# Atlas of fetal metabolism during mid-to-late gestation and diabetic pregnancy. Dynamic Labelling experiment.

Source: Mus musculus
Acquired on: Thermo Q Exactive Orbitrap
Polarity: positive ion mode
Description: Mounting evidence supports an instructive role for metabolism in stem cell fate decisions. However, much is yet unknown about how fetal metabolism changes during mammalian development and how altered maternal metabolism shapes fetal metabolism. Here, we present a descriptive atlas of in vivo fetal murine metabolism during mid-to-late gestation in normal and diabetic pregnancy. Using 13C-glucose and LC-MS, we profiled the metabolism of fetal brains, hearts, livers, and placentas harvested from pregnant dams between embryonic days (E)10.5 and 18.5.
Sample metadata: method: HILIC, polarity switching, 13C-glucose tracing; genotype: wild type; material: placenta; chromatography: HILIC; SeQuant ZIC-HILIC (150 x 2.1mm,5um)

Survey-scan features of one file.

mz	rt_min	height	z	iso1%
118.068	13.80	4.1e3	-	-
710.217	13.80	4.1e3	-	-
88.022	13.80	3.0e3	-	-
151.625	13.86	1.0e4	-	-
266.913	13.86	9.7e3	-	-
357.988	13.86	7.3e3	-	-
182.084	13.86	5.4e3	-	-
402.013	13.86	4.1e3	-	-
104.112	13.91	5.7e4	-	-
104.119	13.91	2.1e4	-	-
104.097	13.91	1.4e4	-	-
304.898	13.91	1.1e4	-	-
380.872	13.91	7.2e3	-	-
382.875	13.91	6.3e3	-	-
396.914	13.91	5.6e3	-	-
300.884	13.91	5.3e3	-	-
404.857	13.91	4.4e3	-	-
399.143	13.91	3.9e3	-	-
234.917	13.97	4.9e4	-	-
274.909	13.97	3.0e4	-	-
340.880	13.97	1.3e4	-	-
444.845	13.97	5.3e3	-	-
317.996	14.02	5.2e3	-	-
356.854	14.02	3.7e3	-	-
137.065	14.02	2.8e3	-	-
426.838	14.02	2.4e3	-	-
413.210	14.08	3.3e3	-	-
183.138	14.08	3.2e3	-	-
112.108	14.13	8.1e3	-	-
149.117	14.13	3.3e3	-	-
446.842	14.13	3.3e3	-	-
126.066	14.13	3.1e3	-	-
314.178	14.19	3.2e3	-	-
165.091	14.19	2.9e3	-	-
102.128	14.19	2.6e3	-	-
194.098	14.25	2.9e3	-	-
168.946	14.30	2.9e4	-	-
322.909	14.30	4.4e3	-	-
212.114	14.30	4.4e3	-	-
83.086	14.30	3.6e3	-	-
